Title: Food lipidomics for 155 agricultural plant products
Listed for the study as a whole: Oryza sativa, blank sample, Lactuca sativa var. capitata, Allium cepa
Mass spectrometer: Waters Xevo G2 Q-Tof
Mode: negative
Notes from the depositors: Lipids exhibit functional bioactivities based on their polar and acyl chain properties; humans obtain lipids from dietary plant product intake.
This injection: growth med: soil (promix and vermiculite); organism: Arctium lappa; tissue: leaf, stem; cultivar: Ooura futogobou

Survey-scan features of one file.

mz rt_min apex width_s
106.0416 13.75 1.6e2 1
137.0072 13.75 2.2e2 2
178.9757 13.75 1.9e2 3
160.8419 13.76 3.8e2 2
180.8435 13.76 3.5e2 3
161.8927 13.76 1.7e2 2
234.7602 13.76 1.8e2 3
228.9758 13.76 2.7e2 3
189.8546 13.77 3.0e2 1
195.8078 13.77 1.7e2 2
180.8393 13.77 5.9e2 8
219.8468 13.77 3.2e2 1
174.9570 13.77 3.1e2 3
166.9043 13.77 2.4e2 2
206.9727 13.77 1.9e2 2
203.9354 13.77 1.6e2 1
168.9034 13.78 1.6e2 2
146.9395 13.79 4.2e2 1
251.9912 13.79 1.9e2 1
230.9804 13.79 1.5e2 3
106.0403 13.79 1.8e2 8
123.0562 13.79 1.6e2 3
144.8805 13.79 1.5e2 1
137.0072 13.80 1.9e2 3
184.9220 13.81 2.7e2 3
210.9530 13.81 4.3e2 1
136.8604 13.82 5.2e2 2
197.8116 13.84 1.8e2 2
210.8973 13.84 1.6e2 2
123.0586 13.84 1.5e2 2
260.9257 13.84 1.4e2 1
162.8406 13.84 2.5e2 3
693.4518 13.85 1.5e2 2
232.7656 13.86 2.7e2 3
184.9179 13.86 1.5e2 4
278.7428 13.87 2.4e2 2
168.9017 13.87 1.8e2 1
230.7664 13.87 1.7e2 3
206.9705 13.88 2.5e2 3
166.9100 13.88 2.5e2 2
322.7124 13.88 2.0e2 3
120.0546 13.89 2.5e2 3
252.9960 13.89 3.0e2 2
180.8369 13.89 4.4e2 2
219.8474 13.89 2.0e2 2
276.7442 13.89 1.6e2 2
109.0389 13.90 4.2e2 2
189.8534 13.90 3.0e2 2
320.7170 13.90 2.4e2 1
276.7394 13.91 2.4e2 1
168.9078 13.92 2.9e2 3
142.8807 13.92 1.5e2 2
671.4644 13.92 1.9e2 3
234.7600 13.93 3.2e2 3
144.8811 13.93 2.1e2 3
206.9751 13.93 1.6e2 1
174.9592 13.93 2.1e2 2
252.9937 13.93 1.5e2 2
210.9443 13.94 5.1e2 2
162.8416 13.94 2.0e2 3
320.7210 13.94 2.3e2 3
166.9086 13.95 3.0e2 1
278.7382 13.95 2.1e2 2
144.8770 13.95 2.0e2 4
134.0364 13.96 1.8e2 2
109.0385 13.96 4.9e2 4
160.8420 13.96 4.3e2 2
230.7689 13.96 2.4e2 3
123.0600 13.99 2.8e2 1
234.7617 13.99 2.6e2 3
180.8381 14.00 5.9e2 2
203.9363 14.00 1.7e2 4
210.9516 14.00 3.8e2 2
252.9995 14.00 1.6e2 3
180.8416 14.01 6.1e2 7
184.9186 14.01 2.1e2 1
210.9513 14.03 4.3e2 5
136.8632 14.03 4.2e2 2
144.8858 14.03 2.0e2 2
195.8084 14.03 1.8e2 2
203.9406 14.04 3.0e2 4
162.8407 14.04 2.3e2 3
134.0369 14.04 1.9e2 6
693.4454 14.04 1.7e2 3
168.9090 14.04 1.6e2 3
228.9778 14.05 2.1e2 3
137.0084 14.05 2.8e2 1
178.9806 14.05 2.4e2 4
189.8560 14.05 2.0e2 2
176.8426 14.05 6.2e2 6
341.0517 14.05 1.9e2 2
219.8491 14.06 1.6e2 2
197.8071 14.06 1.7e2 1
160.8384 14.07 1.9e2 2
252.9981 14.07 1.8e2 2
206.9704 14.07 2.9e2 3
234.7583 14.07 1.8e2 3
124.0501 14.07 1.8e2 1
274.7448 14.08 1.5e2 2
166.9109 14.08 1.5e2 3
134.0332 14.10 2.0e2 2
168.9049 14.10 1.8e2 2
180.8408 14.10 5.1e2 6
695.4701 14.10 2.2e2 1
197.8088 14.11 1.8e2 2
141.8723 14.11 1.7e2 1
123.0548 14.12 2.1e2 5
278.7441 14.12 4.4e2 2
187.8606 14.12 2.4e2 5
341.0508 14.12 2.1e2 1
276.7328 14.13 3.6e2 2
137.0099 14.13 2.5e2 2
189.8585 14.13 2.2e2 3
221.8449 14.13 1.9e2 3
232.7637 14.14 3.5e2 5
320.7173 14.15 2.7e2 2
184.9178 14.15 2.7e2 2
322.7210 14.17 2.9e2 2
228.9843 14.17 1.6e2 2
137.0064 14.17 2.1e2 2
189.8632 14.17 1.8e2 3
184.9483 14.17 1.6e2 2
162.8363 14.17 4.5e2 2
106.0421 14.17 2.0e2 1
166.9069 14.18 2.8e2 1
234.7620 14.18 2.4e2 2
256.9613 14.19 3.0e2 2
142.8820 14.19 2.5e2 2
203.9336 14.20 2.1e2 2
322.7127 14.20 1.6e2 1
199.8058 14.21 2.1e2 2
221.8393 14.22 2.0e2 1
166.9072 14.22 1.8e2 1
341.0469 14.22 2.5e2 1
320.7106 14.23 2.4e2 3
136.8632 14.23 3.4e2 3
278.7425 14.23 2.6e2 2
232.7639 14.24 4.0e2 2
671.4636 14.24 1.8e2 2
106.0406 14.24 2.8e2 2
695.4700 14.24 1.8e2 3
252.9959 14.24 1.5e2 3
182.9198 14.25 5.5e2 4
180.8386 14.25 4.5e2 2
320.7162 14.25 2.9e2 3
205.9380 14.25 2.2e2 1
219.8494 14.25 1.9e2 2
256.9588 14.25 1.9e2 2
132.8667 14.26 6.5e2 3
123.9021 14.26 4.4e2 1
144.8856 14.26 1.9e2 4
180.8425 14.27 6.3e2 5
299.0005 14.27 2.0e2 2
197.8083 14.27 1.8e2 2
221.8517 14.27 1.5e2 1
210.9495 14.28 5.5e2 4
322.7106 14.28 2.5e2 2
295.0418 14.30 2.3e2 4
324.7133 14.30 1.9e2 2
234.7617 14.30 1.5e2 2
210.9474 14.30 5.6e2 3
160.8398 14.30 4.4e2 2
197.8051 14.31 2.3e2 2
136.8611 14.32 4.4e2 5
182.9226 14.32 3.9e2 3
230.7708 14.32 3.8e2 2
162.8432 14.33 3.0e2 2
187.8610 14.33 2.9e2 9
144.8778 14.34 5.0e2 2
276.7443 14.34 3.0e2 3
176.8470 14.34 5.4e2 1
195.8112 14.34 2.1e2 4
221.8434 14.35 2.2e2 2
166.9051 14.35 1.6e2 2
141.8672 14.36 2.1e2 3
232.7564 14.36 2.0e2 2
187.8637 14.36 2.0e2 3
219.8459 14.36 3.6e2 3
144.8839 14.36 1.9e2 6
695.4670 14.36 1.8e2 2
320.7199 14.37 2.2e2 5
210.9529 14.37 5.1e2 3
197.8106 14.37 2.9e2 3
106.0376 14.37 2.2e2 1
162.8418 14.38 2.6e2 2
228.9850 14.38 2.6e2 2
232.7651 14.38 1.8e2 5
276.7379 14.38 2.4e2 1
298.9985 14.38 1.8e2 2
136.8644 14.39 2.3e2 4
168.8975 14.39 1.7e2 3
109.0379 14.39 4.0e2 5
278.7374 14.39 2.7e2 2
214.8814 14.40 1.5e2 2
206.9748 14.41 2.2e2 3
166.9112 14.41 1.6e2 2
324.7207 14.41 1.6e2 4
221.8422 14.41 4.9e2 1
210.9558 14.42 5.3e2 1
234.7688 14.43 1.5e2 1
